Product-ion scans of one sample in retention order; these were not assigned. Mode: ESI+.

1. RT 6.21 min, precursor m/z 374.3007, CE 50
	97.0675 / 100
	173.8937 / 99
	185.9017 / 96
	216.2722 / 83

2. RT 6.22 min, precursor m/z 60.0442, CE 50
	42.0337 / 3
	43.0178 / 39
	43.0290 / 17
	60.0443 / 100

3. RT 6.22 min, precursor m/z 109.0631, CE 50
	48.9349 / 9
	60.0564 / 55
	63.0173 / 100
	101.8785 / 9

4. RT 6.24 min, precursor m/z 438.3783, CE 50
	89.0598 / 100
	107.0487 / 47
	133.0863 / 63
	199.8846 / 49
	213.2200 / 47
	403.1864 / 49

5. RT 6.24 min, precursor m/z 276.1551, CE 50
	55.9222 / 42
	60.0809 / 65
	110.0236 / 63
	128.0340 / 100

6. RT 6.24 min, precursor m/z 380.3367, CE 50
	115.6971 / 95
	146.6985 / 100
	314.8051 / 94

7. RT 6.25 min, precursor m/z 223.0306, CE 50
	104.1087 / 15
	119.9920 / 25
	163.0099 / 100
	191.0037 / 22
	223.0311 / 76

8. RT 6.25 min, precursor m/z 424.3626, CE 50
	93.1584 / 61
	102.8330 / 100
	126.7362 / 64
	166.2998 / 66
	224.7233 / 73
	283.8790 / 72

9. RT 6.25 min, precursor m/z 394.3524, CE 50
	63.3481 / 98
	265.8428 / 100
	277.7008 / 93

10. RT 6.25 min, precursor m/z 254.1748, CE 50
	76.9296 / 22
	94.3571 / 22
	101.3637 / 22
	108.4841 / 21
	203.6379 / 21
	254.1762 / 100

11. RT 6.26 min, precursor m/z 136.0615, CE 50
	49.8063 / 9
	136.0618 / 100

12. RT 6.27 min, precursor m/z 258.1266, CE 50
	74.0966 / 23
	126.0246 / 44
	141.0485 / 100
	214.1369 / 32

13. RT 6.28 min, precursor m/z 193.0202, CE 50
	53.6182 / 26
	58.0039 / 24
	58.3057 / 25
	83.7031 / 26
	121.0826 / 27
	193.0203 / 100

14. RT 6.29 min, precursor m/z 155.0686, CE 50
	41.3825 / 45
	49.5780 / 46
	53.7890 / 50
	55.3875 / 46
	55.5248 / 44
	58.4822 / 50
	59.0532 / 100
	63.0173 / 87
	70.6235 / 46
	86.7655 / 48
	101.7281 / 47

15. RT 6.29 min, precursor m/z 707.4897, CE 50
	94.0928 / 94
	104.2179 / 100
	327.9479 / 93

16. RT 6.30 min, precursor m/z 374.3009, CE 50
	90.7053 / 100
	148.1805 / 96

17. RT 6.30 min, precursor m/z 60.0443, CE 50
	42.0337 / 2
	43.0178 / 39
	43.0290 / 7
	60.0443 / 100

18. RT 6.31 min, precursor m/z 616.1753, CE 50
	482.1184 / 8
	483.1233 / 12
	497.1433 / 40
	498.1493 / 71
	557.1624 / 70
	592.6218 / 4
	616.1749 / 100

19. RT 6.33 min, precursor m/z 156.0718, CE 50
	60.0565 / 100
	63.0173 / 59
	65.0742 / 5
	75.0884 / 6
	77.0276 / 5
	78.0672 / 6
	91.0394 / 8
	107.0654 / 20
	109.0631 / 52
	138.0486 / 39

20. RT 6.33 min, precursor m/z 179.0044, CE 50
	104.9681 / 12
	119.9912 / 59
	179.0044 / 100

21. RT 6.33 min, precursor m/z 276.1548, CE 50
	52.2748 / 69
	54.5527 / 80
	57.4271 / 69
	60.0809 / 100
	95.5949 / 70
	174.6852 / 100
	253.8511 / 74

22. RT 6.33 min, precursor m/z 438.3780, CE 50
	89.0600 / 100
	105.9106 / 72
	128.1653 / 83
	162.7935 / 77
	214.8587 / 78

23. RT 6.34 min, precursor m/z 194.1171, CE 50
	58.0651 / 39
	107.0493 / 27
	135.0439 / 100
	194.1177 / 70

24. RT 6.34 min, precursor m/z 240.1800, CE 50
	58.0729 / 97
	110.8424 / 82
	117.9507 / 90
	139.8415 / 100

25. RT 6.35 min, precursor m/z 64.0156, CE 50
	43.5625 / 96
	54.2615 / 100

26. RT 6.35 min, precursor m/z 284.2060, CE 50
	51.5663 / 100
	58.8893 / 90
	115.1165 / 95
	126.6711 / 95
	190.5921 / 87

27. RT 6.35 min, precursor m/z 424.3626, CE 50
	101.1051 / 78
	155.0595 / 81
	181.8026 / 100

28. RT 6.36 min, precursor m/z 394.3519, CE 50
	56.7501 / 77
	65.8919 / 83
	81.4207 / 73
	90.0648 / 76
	94.7727 / 74
	108.7437 / 72
	110.3478 / 100
	148.5291 / 75
	191.1703 / 77

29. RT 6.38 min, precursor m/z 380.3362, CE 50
	55.2385 / 94
	60.1627 / 81
	70.4984 / 100
	70.6984 / 93
	81.7748 / 92
	201.1520 / 83
	229.5348 / 81
	241.4785 / 93
	283.8285 / 85

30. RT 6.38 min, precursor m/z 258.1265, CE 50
	64.3716 / 100
	222.8669 / 90
	233.1967 / 87

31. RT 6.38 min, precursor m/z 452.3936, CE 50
	62.7277 / 83
	72.3494 / 83
	84.2081 / 87
	89.0594 / 98
	114.5003 / 94
	240.8335 / 77
	331.5990 / 100
	396.7176 / 84

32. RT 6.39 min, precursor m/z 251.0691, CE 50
	59.0492 / 42
	152.0378 / 50
	223.0748 / 44
	251.0710 / 100

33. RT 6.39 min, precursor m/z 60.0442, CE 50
	42.0338 / 4
	43.0178 / 38
	60.0443 / 100

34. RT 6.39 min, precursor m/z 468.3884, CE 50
	149.1619 / 100
	150.8504 / 92
	418.7346 / 97

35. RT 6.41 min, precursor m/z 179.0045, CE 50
	86.9895 / 25
	119.9917 / 100
	141.1148 / 23
	179.0048 / 87

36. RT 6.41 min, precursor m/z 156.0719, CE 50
	60.0566 / 100
	63.0174 / 50
	91.0676 / 27
	142.8709 / 28

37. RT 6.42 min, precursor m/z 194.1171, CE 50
	58.0652 / 24
	107.0490 / 29
	135.0439 / 100
	153.8424 / 7
	194.1174 / 56

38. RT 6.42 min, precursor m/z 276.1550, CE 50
	50.5081 / 64
	54.2269 / 64
	60.0806 / 100
	128.0347 / 91
	177.2957 / 61
	212.5195 / 60
	242.1929 / 73

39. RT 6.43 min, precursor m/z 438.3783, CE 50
	64.0216 / 77
	69.0688 / 79
	89.0597 / 100
	128.1276 / 100
	211.9803 / 80
	330.3412 / 80
	410.2771 / 76

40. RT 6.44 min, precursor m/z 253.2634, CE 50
	62.5600 / 20
	73.0757 / 17
	77.1700 / 22
	96.6188 / 21
	149.8701 / 19
	253.2642 / 100

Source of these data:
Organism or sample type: Homo sapiens (uninfected)
Instrument: Thermo Orbitrap Exploris 240
This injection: material: red blood cells; health: uninfected; treatment: vehicle (DMSO); time: 12 h; chromatography: HILIC; Atlantis Premier BEH Z-HILIC (100 x 2.1mm, 1.7um)
Dataset: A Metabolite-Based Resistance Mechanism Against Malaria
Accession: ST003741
